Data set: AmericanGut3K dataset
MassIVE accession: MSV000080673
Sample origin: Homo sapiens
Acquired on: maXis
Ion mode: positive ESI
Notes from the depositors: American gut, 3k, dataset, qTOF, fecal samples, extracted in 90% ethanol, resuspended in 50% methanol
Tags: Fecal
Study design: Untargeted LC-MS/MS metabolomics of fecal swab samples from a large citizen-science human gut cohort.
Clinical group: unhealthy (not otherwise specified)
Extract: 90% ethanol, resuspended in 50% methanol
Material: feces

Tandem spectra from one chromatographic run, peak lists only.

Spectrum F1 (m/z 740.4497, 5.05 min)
171.1384 Th, 58
172.1401 Th, 34
173.1426 Th, 15
595.3351 Th, 33
736.4898 Th, 17
740.4493 Th, 1000

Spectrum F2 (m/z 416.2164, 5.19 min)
119.0857 Th, 1000
120.0893 Th, 110
135.0802 Th, 216
136.0845 Th, 47
414.3028 Th, 46

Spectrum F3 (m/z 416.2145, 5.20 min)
119.0856 Th, 1000
120.0887 Th, 136
135.0793 Th, 137
147.0646 Th, 54
416.2127 Th, 42

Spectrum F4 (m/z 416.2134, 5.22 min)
119.0854 Th, 1000
120.0878 Th, 133
135.0799 Th, 142
135.1171 Th, 40
151.0772 Th, 64
221.1512 Th, 145
409.1718 Th, 40
416.2097 Th, 66

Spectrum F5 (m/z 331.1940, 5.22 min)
78.9882 Th, 57
79.0560 Th, 138
81.0688 Th, 195
83.0870 Th, 76
91.0555 Th, 119
93.0693 Th, 100
95.0866 Th, 144
107.0868 Th, 276
108.0905 Th, 76
121.1035 Th, 117
149.1337 Th, 1000
150.1396 Th, 60
151.1258 Th, 46
167.1372 Th, 51
171.0106 Th, 51
176.9943 Th, 51
187.0769 Th, 54
225.0886 Th, 133
227.2007 Th, 154
228.2375 Th, 65
233.2314 Th, 73
257.1822 Th, 65
295.1760 Th, 76
296.3013 Th, 95
313.1920 Th, 51
329.1680 Th, 111

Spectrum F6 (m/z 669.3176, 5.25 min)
107.0882 Th, 92
113.0611 Th, 75
119.0837 Th, 60
124.0423 Th, 62
133.0828 Th, 117
148.0695 Th, 77
175.1052 Th, 77
177.0883 Th, 87
177.1093 Th, 85
186.1123 Th, 97
211.1184 Th, 67
233.1765 Th, 72
238.2236 Th, 80
250.0446 Th, 65
257.8264 Th, 70
302.0761 Th, 62
337.2223 Th, 77
357.1484 Th, 1000
358.1380 Th, 75
369.1989 Th, 62
369.2483 Th, 70
373.1370 Th, 70
451.2075 Th, 75
461.3334 Th, 62
489.3370 Th, 150
501.2948 Th, 72
538.5775 Th, 70
547.3525 Th, 70
571.3516 Th, 147
640.9223 Th, 72
649.1611 Th, 67
657.6911 Th, 72
665.3665 Th, 105
667.0887 Th, 85
667.3264 Th, 127
669.3123 Th, 229

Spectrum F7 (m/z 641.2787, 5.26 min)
89.0526 Th, 55
116.0605 Th, 60
117.0677 Th, 78
119.0885 Th, 55
151.0625 Th, 62
171.1151 Th, 119
175.1478 Th, 53
177.1132 Th, 82
182.1284 Th, 59
185.1349 Th, 57
199.1467 Th, 194
210.1181 Th, 59
239.1788 Th, 76
253.2121 Th, 53
259.1657 Th, 107
275.1498 Th, 64
286.0394 Th, 53
312.1613 Th, 66
313.1866 Th, 55
313.2771 Th, 114
319.1370 Th, 57
323.2519 Th, 59
324.2607 Th, 69
343.1297 Th, 55
461.2170 Th, 119
521.2318 Th, 117
561.2752 Th, 69
581.2639 Th, 275
582.2746 Th, 112
583.2421 Th, 59
605.4304 Th, 64
621.4462 Th, 66
626.9047 Th, 62
638.2714 Th, 60
639.3084 Th, 275
641.2811 Th, 1000

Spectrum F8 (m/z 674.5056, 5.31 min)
117.0835 Th, 153
119.0484 Th, 128
119.0866 Th, 100
124.0793 Th, 107
133.0832 Th, 107
134.0919 Th, 132
145.1020 Th, 214
175.1385 Th, 246
176.1371 Th, 103
179.1014 Th, 114
184.0734 Th, 96
189.0223 Th, 114
195.0428 Th, 93
215.0660 Th, 100
234.1779 Th, 160
242.1538 Th, 100
243.1510 Th, 110
265.1497 Th, 114
291.2188 Th, 121
292.2188 Th, 103
343.0508 Th, 135
357.1389 Th, 103
358.1534 Th, 142
359.1418 Th, 313
486.1458 Th, 100
494.2876 Th, 132
495.2639 Th, 114
517.2532 Th, 135
542.5591 Th, 114
545.3769 Th, 142
579.8481 Th, 96
595.3450 Th, 132
604.3278 Th, 153
644.7578 Th, 96
657.4764 Th, 217
674.5090 Th, 1000

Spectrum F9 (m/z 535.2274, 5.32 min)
93.0718 Th, 67
119.0885 Th, 76
124.0380 Th, 61
177.1075 Th, 69
195.0222 Th, 71
215.1747 Th, 108
232.9765 Th, 63
235.1683 Th, 125
240.9893 Th, 61
248.1826 Th, 80
277.0068 Th, 61
278.0144 Th, 86
310.0486 Th, 63
349.0491 Th, 80
357.1992 Th, 57
369.1376 Th, 78
371.2832 Th, 71
387.1524 Th, 135
405.1663 Th, 486
406.1667 Th, 106
407.1561 Th, 65
419.2932 Th, 59
423.1686 Th, 200
424.1853 Th, 120
443.1781 Th, 196
461.1086 Th, 69
461.1863 Th, 1000
462.1903 Th, 145
463.1766 Th, 78
465.0144 Th, 63
479.1975 Th, 288
480.2047 Th, 88
497.2438 Th, 69
520.3422 Th, 57
533.3217 Th, 127
535.2339 Th, 167

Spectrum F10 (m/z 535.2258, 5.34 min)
79.0556 Th, 55
121.0993 Th, 48
146.1043 Th, 46
189.1372 Th, 46
189.1627 Th, 45
199.1225 Th, 51
200.1328 Th, 48
223.1839 Th, 55
225.0606 Th, 45
246.2376 Th, 45
269.2225 Th, 55
273.9915 Th, 60
277.0130 Th, 49
278.0139 Th, 55
326.2770 Th, 46
351.1252 Th, 88
355.2115 Th, 64
369.1410 Th, 93
387.1486 Th, 164
403.2050 Th, 51
405.1232 Th, 69
405.1634 Th, 220
406.1651 Th, 121
423.1703 Th, 151
443.1812 Th, 135
444.1848 Th, 61
445.1699 Th, 48
461.1906 Th, 1000
462.1948 Th, 138
463.1878 Th, 57
477.1689 Th, 48
479.1994 Th, 302
480.2087 Th, 60
481.1996 Th, 57
533.3525 Th, 209
535.2180 Th, 132

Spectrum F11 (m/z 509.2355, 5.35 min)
119.0889 Th, 70
123.1152 Th, 70
154.1070 Th, 111
161.1334 Th, 85
210.1227 Th, 190
250.0998 Th, 158
260.1435 Th, 85
268.1920 Th, 82
285.1765 Th, 85
292.1072 Th, 70
295.2246 Th, 73
323.2579 Th, 70
329.1652 Th, 129
329.1957 Th, 64
341.2836 Th, 91
354.2354 Th, 99
364.1000 Th, 82
371.1824 Th, 79
387.2180 Th, 94
389.1781 Th, 111
390.1894 Th, 67
391.2143 Th, 64
397.8008 Th, 99
423.1810 Th, 64
429.1573 Th, 70
431.2299 Th, 70
431.2774 Th, 67
449.2215 Th, 88
450.2438 Th, 96
451.2320 Th, 161
455.3503 Th, 70
477.2823 Th, 114
491.3647 Th, 82
507.2946 Th, 249
507.3461 Th, 67
509.2292 Th, 1000

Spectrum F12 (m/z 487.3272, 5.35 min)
79.0567 Th, 97
81.0709 Th, 88
93.0678 Th, 106
119.0854 Th, 109
143.0805 Th, 85
145.0994 Th, 85
155.1194 Th, 136
163.1445 Th, 82
167.1814 Th, 97
205.1786 Th, 82
223.9482 Th, 91
245.1880 Th, 97
265.1813 Th, 97
293.2184 Th, 251
313.2737 Th, 148
319.0512 Th, 88
353.2335 Th, 278
387.1496 Th, 142
405.1607 Th, 121
415.1650 Th, 124
419.1650 Th, 97
420.1826 Th, 94
423.1702 Th, 124
424.1362 Th, 85
424.1871 Th, 193
426.1391 Th, 154
437.1932 Th, 154
443.1768 Th, 136
461.1983 Th, 163
462.1853 Th, 118
464.1856 Th, 163
465.1874 Th, 85
484.2781 Th, 97
484.7760 Th, 91
485.2976 Th, 127
487.3264 Th, 1000

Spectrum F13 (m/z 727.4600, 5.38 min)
177.1122 Th, 42
358.2819 Th, 68
415.2820 Th, 1000
416.2843 Th, 273
433.2899 Th, 211
434.2896 Th, 84
605.3020 Th, 43
725.3334 Th, 90

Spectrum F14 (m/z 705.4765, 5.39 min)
195.1367 Th, 48
247.1698 Th, 42
339.2668 Th, 45
357.2798 Th, 1000
358.2824 Th, 308
359.2849 Th, 50
375.2895 Th, 107

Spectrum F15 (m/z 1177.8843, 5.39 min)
339.2685 Th, 50
357.2791 Th, 1000
358.2817 Th, 264
359.2843 Th, 41
375.2893 Th, 135
376.2925 Th, 42
785.5938 Th, 332
786.5964 Th, 180
787.5996 Th, 51

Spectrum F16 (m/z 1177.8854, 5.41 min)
339.2690 Th, 62
357.2785 Th, 1000
358.2831 Th, 272
375.2878 Th, 129
783.5771 Th, 42
785.5919 Th, 432
786.5957 Th, 207
787.5989 Th, 55

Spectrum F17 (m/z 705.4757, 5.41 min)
135.1177 Th, 48
215.1776 Th, 64
221.1546 Th, 51
339.2704 Th, 67
355.2639 Th, 168
356.2666 Th, 42
357.2793 Th, 1000
358.2823 Th, 297
359.2833 Th, 49
373.2723 Th, 133
375.2867 Th, 80

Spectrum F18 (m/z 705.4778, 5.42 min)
147.1178 Th, 43
177.1669 Th, 45
187.1476 Th, 59
195.1368 Th, 45
211.1490 Th, 44
215.1772 Th, 60
225.1639 Th, 90
247.1706 Th, 65
261.1830 Th, 46
275.2120 Th, 51
321.2572 Th, 47
337.2549 Th, 201
339.2667 Th, 112
345.2085 Th, 62
355.2635 Th, 604
356.2677 Th, 234
357.2779 Th, 1000
358.2811 Th, 330
359.2871 Th, 44
373.2741 Th, 485
374.2741 Th, 136
375.2865 Th, 102

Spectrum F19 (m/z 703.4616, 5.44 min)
119.0836 Th, 54
131.0886 Th, 74
133.0858 Th, 54
133.1041 Th, 80
159.1182 Th, 115
166.1369 Th, 57
169.1036 Th, 120
171.1336 Th, 84
177.1244 Th, 103
195.1412 Th, 78
225.1636 Th, 422
229.1615 Th, 74
262.1879 Th, 58
265.1941 Th, 81
285.1846 Th, 89
293.2777 Th, 61
319.2437 Th, 93
337.2538 Th, 482
338.2533 Th, 100
339.2590 Th, 58
345.2039 Th, 145
355.2661 Th, 1000
356.2579 Th, 61
357.2798 Th, 633
358.2803 Th, 67
371.1593 Th, 68
373.2736 Th, 631
374.2746 Th, 86
375.2827 Th, 160
465.2519 Th, 60
477.9224 Th, 76
569.6268 Th, 60
645.3217 Th, 71
670.3812 Th, 67
701.4295 Th, 94
701.8766 Th, 74

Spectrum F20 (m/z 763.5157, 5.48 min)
145.0998 Th, 52
255.2116 Th, 80
315.2330 Th, 43
397.3114 Th, 1000
398.3138 Th, 357
399.3181 Th, 45
413.3037 Th, 137
415.3213 Th, 625
416.3244 Th, 155
417.3248 Th, 49

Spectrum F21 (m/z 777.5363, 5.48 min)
159.1166 Th, 69
227.1798 Th, 46
254.2067 Th, 42
255.2095 Th, 47
287.1975 Th, 42
397.3098 Th, 1000
398.3126 Th, 324
413.3055 Th, 125
414.3113 Th, 55
415.3215 Th, 680
416.3263 Th, 264
468.3651 Th, 60

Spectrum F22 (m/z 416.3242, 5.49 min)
145.1012 Th, 60
159.1179 Th, 54
199.1477 Th, 43
227.1781 Th, 41
289.2178 Th, 42
397.3104 Th, 1000
398.3148 Th, 344
399.3171 Th, 49
414.3090 Th, 47
416.3244 Th, 175

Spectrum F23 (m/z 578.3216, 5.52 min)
111.0832 Th, 389
123.1191 Th, 343
131.0830 Th, 444
133.0890 Th, 454
137.1086 Th, 306
139.1199 Th, 306
144.0781 Th, 398
147.1167 Th, 1000
159.1183 Th, 361
189.1581 Th, 370
201.1560 Th, 491
227.1994 Th, 435
250.0605 Th, 352
260.2117 Th, 426
261.1832 Th, 898
262.1952 Th, 352
267.1194 Th, 361
320.2224 Th, 389
321.2072 Th, 398
401.2299 Th, 380
402.2326 Th, 352
419.1720 Th, 361
437.2384 Th, 333
439.2727 Th, 463
441.2676 Th, 602
461.2524 Th, 694
468.0904 Th, 389
475.2243 Th, 315
499.2758 Th, 463
499.3051 Th, 361
502.2771 Th, 407
521.2750 Th, 935
522.2777 Th, 472
575.2672 Th, 315
575.9678 Th, 361
576.3979 Th, 444

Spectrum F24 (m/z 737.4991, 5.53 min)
89.0594 Th, 39
102.0684 Th, 33
115.0757 Th, 27
119.0877 Th, 32
133.0882 Th, 38
171.1151 Th, 27
173.1291 Th, 35
175.0878 Th, 29
177.1129 Th, 30
178.1231 Th, 28
184.0726 Th, 28
190.1230 Th, 32
199.1317 Th, 49
201.0900 Th, 33
227.1925 Th, 35
251.2002 Th, 30
297.1597 Th, 35
297.2256 Th, 32
363.1943 Th, 30
387.1177 Th, 29
439.2163 Th, 50
589.2413 Th, 29
641.3973 Th, 36
642.3939 Th, 31
657.3165 Th, 74
659.3653 Th, 46
678.3496 Th, 36
679.3063 Th, 53
717.3453 Th, 29
719.5858 Th, 33
725.4385 Th, 28
731.3175 Th, 30
734.3807 Th, 52
734.9555 Th, 30
735.3378 Th, 53
737.5017 Th, 1000

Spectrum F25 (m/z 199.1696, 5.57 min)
85.0993 Th, 106
126.0087 Th, 40
199.1713 Th, 1000

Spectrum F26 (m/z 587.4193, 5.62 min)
133.0863 Th, 46
199.1696 Th, 1000
200.1731 Th, 115
569.3907 Th, 126
570.3944 Th, 45
587.4183 Th, 111

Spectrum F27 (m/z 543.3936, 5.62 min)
89.0603 Th, 41
199.1694 Th, 1000
200.1722 Th, 109
525.3632 Th, 139
543.3926 Th, 67

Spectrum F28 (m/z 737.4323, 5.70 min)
89.0599 Th, 152
133.0846 Th, 124
142.0795 Th, 62
143.0934 Th, 69
148.1191 Th, 67
157.0892 Th, 81
166.0894 Th, 94
184.0723 Th, 124
215.1201 Th, 67
221.1294 Th, 78
227.2019 Th, 131
239.1849 Th, 78
257.1846 Th, 74
283.1732 Th, 65
320.2353 Th, 67
321.2173 Th, 94
337.1732 Th, 69
401.1749 Th, 69
407.7508 Th, 67
538.6151 Th, 85
565.2839 Th, 108
578.3561 Th, 67
605.3055 Th, 85
611.2300 Th, 71
619.3524 Th, 76
656.9325 Th, 92
665.4197 Th, 74
679.3510 Th, 71
681.3363 Th, 71
687.3305 Th, 85
700.0883 Th, 69
732.8606 Th, 74
733.4766 Th, 83
734.4332 Th, 194
735.4847 Th, 693
737.4371 Th, 1000

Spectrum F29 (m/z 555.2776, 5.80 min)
87.0473 Th, 106
89.0488 Th, 100
89.0620 Th, 115
102.0697 Th, 155
133.0862 Th, 237
154.0440 Th, 88
163.1102 Th, 91
199.1292 Th, 119
221.1344 Th, 88
243.1202 Th, 88
259.1335 Th, 103
294.1229 Th, 119
300.0920 Th, 88
337.1634 Th, 240
370.1654 Th, 94
373.2326 Th, 161
379.1707 Th, 122
380.1302 Th, 94
381.1170 Th, 88
393.8913 Th, 94
397.1089 Th, 137
415.2544 Th, 94
436.2361 Th, 115
457.2106 Th, 97
471.1774 Th, 137
491.1553 Th, 125
492.1747 Th, 112
493.2703 Th, 207
495.2516 Th, 280
501.3267 Th, 91
525.6160 Th, 112
539.9563 Th, 88
552.3689 Th, 88
553.2576 Th, 100
553.3186 Th, 131
555.2811 Th, 1000

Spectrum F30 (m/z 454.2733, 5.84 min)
133.0857 Th, 44
166.0904 Th, 53
216.0622 Th, 57
282.2789 Th, 134
313.2733 Th, 1000
314.2770 Th, 148
393.2456 Th, 101
436.2808 Th, 194
436.8340 Th, 41
451.2319 Th, 51

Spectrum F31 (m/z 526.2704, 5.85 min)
80.0569 Th, 45
81.0677 Th, 69
90.9154 Th, 47
93.0679 Th, 51
95.0866 Th, 49
119.0847 Th, 131
133.1029 Th, 62
135.1189 Th, 52
147.1155 Th, 47
150.1340 Th, 44
163.1455 Th, 44
168.1096 Th, 50
175.1570 Th, 45
177.1126 Th, 54
203.1802 Th, 295
204.1856 Th, 53
263.2010 Th, 87
285.1811 Th, 99
343.2220 Th, 118
345.2039 Th, 600
346.2103 Th, 69
403.2418 Th, 70
404.2516 Th, 65
405.2226 Th, 570
406.2231 Th, 161
463.2761 Th, 131
464.2604 Th, 45
465.2462 Th, 1000
466.2507 Th, 165
467.2480 Th, 71
487.1799 Th, 46
504.2008 Th, 57
505.1852 Th, 68
523.2858 Th, 262
524.2836 Th, 123
526.2738 Th, 983

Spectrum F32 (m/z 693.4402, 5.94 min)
89.0591 Th, 40
105.0606 Th, 40
107.0732 Th, 54
121.0979 Th, 45
131.0865 Th, 93
149.1322 Th, 57
157.1026 Th, 69
165.0932 Th, 41
188.0970 Th, 46
193.1107 Th, 41
199.0442 Th, 54
201.1652 Th, 57
255.1475 Th, 45
271.1712 Th, 58
375.2583 Th, 49
391.2836 Th, 58
434.2418 Th, 58
455.2413 Th, 43
507.2766 Th, 52
513.5959 Th, 47
517.2867 Th, 100
552.5313 Th, 84
553.3270 Th, 59
567.2876 Th, 48
572.3934 Th, 45
575.3099 Th, 66
577.2979 Th, 59
633.3264 Th, 72
637.3354 Th, 67
644.9587 Th, 46
689.4355 Th, 49
689.4797 Th, 49
690.4465 Th, 116
691.4332 Th, 82
691.4800 Th, 96
693.4377 Th, 1000

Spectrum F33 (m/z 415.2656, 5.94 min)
81.0727 Th, 158
84.0477 Th, 68
93.0677 Th, 87
95.0892 Th, 84
121.1033 Th, 99
137.1311 Th, 99
141.0921 Th, 62
149.1350 Th, 65
157.0159 Th, 65
177.1629 Th, 323
178.1648 Th, 65
192.9158 Th, 56
209.1187 Th, 59
218.0982 Th, 84
220.2688 Th, 71
235.1953 Th, 68
253.1160 Th, 68
256.1219 Th, 96
267.1041 Th, 56
296.2228 Th, 71
325.2012 Th, 53
355.1399 Th, 56
357.2225 Th, 96
357.2607 Th, 65
375.2928 Th, 53
397.2404 Th, 118
397.2609 Th, 143
398.2581 Th, 99
399.2643 Th, 75
399.3230 Th, 59
413.2137 Th, 90
415.2691 Th, 1000

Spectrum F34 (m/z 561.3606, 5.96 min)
85.1056 Th, 34
87.0462 Th, 27
89.0584 Th, 69
95.0515 Th, 30
107.0694 Th, 33
133.0856 Th, 59
163.1141 Th, 27
177.1155 Th, 79
182.0505 Th, 26
218.1284 Th, 28
232.1313 Th, 30
282.1762 Th, 26
317.2569 Th, 32
342.6780 Th, 26
343.1457 Th, 33
357.2045 Th, 33
364.1128 Th, 29
375.1981 Th, 48
390.0292 Th, 27
407.2088 Th, 35
415.1825 Th, 34
433.1912 Th, 69
434.1935 Th, 55
443.2676 Th, 42
443.6953 Th, 28
471.2078 Th, 60
489.2205 Th, 245
504.2864 Th, 36
507.1683 Th, 29
513.1744 Th, 31
533.7253 Th, 28
536.3760 Th, 33
558.3322 Th, 37
558.3781 Th, 45
559.3268 Th, 38
561.3605 Th, 1000

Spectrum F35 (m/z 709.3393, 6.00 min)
89.0562 Th, 148
102.0702 Th, 54
133.0854 Th, 112
147.0464 Th, 51
163.1465 Th, 44
173.0810 Th, 41
177.1108 Th, 200
188.1010 Th, 50
213.1557 Th, 69
227.1856 Th, 54
240.0975 Th, 43
251.1454 Th, 44
267.1608 Th, 44
277.2209 Th, 41
293.2154 Th, 44
297.2379 Th, 109
327.2007 Th, 64
347.1623 Th, 39
371.9265 Th, 40
385.1733 Th, 84
402.8956 Th, 45
470.2556 Th, 39
529.2825 Th, 85
530.2830 Th, 39
531.3353 Th, 45
562.7947 Th, 44
589.2968 Th, 86
591.3202 Th, 47
613.3445 Th, 60
649.3334 Th, 76
650.3260 Th, 99
652.3390 Th, 41
688.3399 Th, 38
707.3581 Th, 177
707.4175 Th, 154
709.3481 Th, 1000

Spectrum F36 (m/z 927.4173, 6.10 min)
117.0758 Th, 49
119.0894 Th, 54
133.0847 Th, 88
133.0999 Th, 65
171.1102 Th, 49
179.0824 Th, 50
185.1319 Th, 71
199.1317 Th, 93
219.1147 Th, 94
221.1316 Th, 49
305.2289 Th, 52
306.2398 Th, 60
337.2765 Th, 55
339.2865 Th, 57
366.2519 Th, 117
505.2819 Th, 47
583.3391 Th, 52
625.3385 Th, 81
626.3386 Th, 59
627.3125 Th, 85
628.3174 Th, 74
685.3442 Th, 51
687.3403 Th, 60
747.3708 Th, 54
807.3869 Th, 62
808.3901 Th, 57
865.4325 Th, 83
866.3996 Th, 56
867.3920 Th, 252
868.3803 Th, 52
868.4203 Th, 122
923.5443 Th, 152
924.4915 Th, 50
925.4413 Th, 413
925.5483 Th, 107
927.4146 Th, 1000

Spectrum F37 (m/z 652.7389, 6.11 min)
80.0549 Th, 265
85.0983 Th, 219
89.0597 Th, 1000
93.0685 Th, 158
121.0648 Th, 325
124.0817 Th, 363
131.0677 Th, 164
133.0868 Th, 910
146.0934 Th, 407
166.0911 Th, 292
177.1133 Th, 839
191.1122 Th, 186
199.1699 Th, 213
210.1165 Th, 205
221.1184 Th, 191
221.1377 Th, 363
227.2049 Th, 156
243.1521 Th, 153
247.2003 Th, 377
254.1469 Th, 238
265.1632 Th, 273
273.1670 Th, 197
276.1544 Th, 260
289.2200 Th, 164
291.2310 Th, 235
309.1897 Th, 161
349.1789 Th, 150
355.2240 Th, 153
407.2012 Th, 606
645.0792 Th, 148
647.0628 Th, 169
647.3712 Th, 158
649.4484 Th, 167
650.7411 Th, 312
651.0807 Th, 492
652.7361 Th, 443

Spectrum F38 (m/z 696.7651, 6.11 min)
80.0562 Th, 255
85.1021 Th, 228
87.0452 Th, 329
89.0606 Th, 701
90.0636 Th, 239
121.0643 Th, 483
133.0871 Th, 413
144.0781 Th, 323
145.1019 Th, 299
146.0947 Th, 255
177.1126 Th, 570
221.1402 Th, 421
232.1305 Th, 372
247.2060 Th, 617
255.2103 Th, 592
256.2138 Th, 231
265.1677 Th, 247
291.2345 Th, 234
315.2309 Th, 228
395.2548 Th, 236
397.2337 Th, 334
407.2092 Th, 272
451.2321 Th, 269
457.2534 Th, 502
495.2579 Th, 234
517.2732 Th, 391
552.5359 Th, 312
577.3040 Th, 682
637.3176 Th, 1000
638.3250 Th, 358
689.0934 Th, 228
689.4339 Th, 369
693.3905 Th, 236
694.7783 Th, 402
695.1100 Th, 793
696.7570 Th, 801

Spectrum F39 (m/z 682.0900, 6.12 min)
87.0450 Th, 95
89.0594 Th, 374
121.0640 Th, 87
124.0799 Th, 176
127.1453 Th, 78
131.0679 Th, 81
133.0858 Th, 604
144.0778 Th, 108
146.0937 Th, 99
155.0971 Th, 201
166.0892 Th, 110
175.0964 Th, 101
177.1117 Th, 474
188.1032 Th, 128
199.1258 Th, 141
210.1170 Th, 71
219.1245 Th, 84
221.1406 Th, 142
232.1315 Th, 105
247.2038 Th, 100
265.1656 Th, 83
276.1571 Th, 87
291.2312 Th, 152
298.1656 Th, 112
333.7174 Th, 71
407.2060 Th, 138
451.2262 Th, 133
674.7521 Th, 78
676.0842 Th, 104
676.4138 Th, 116
676.7528 Th, 79
679.4080 Th, 144
679.9409 Th, 98
680.1022 Th, 371
680.4312 Th, 402
682.0815 Th, 1000

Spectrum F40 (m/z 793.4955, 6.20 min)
87.0437 Th, 40
89.0594 Th, 194
133.0857 Th, 259
177.1123 Th, 155
221.1385 Th, 65
227.2006 Th, 1000
228.2042 Th, 134
247.2068 Th, 81
291.2323 Th, 54
789.5227 Th, 42
790.5536 Th, 473
790.9982 Th, 477
791.4979 Th, 491
791.5564 Th, 250
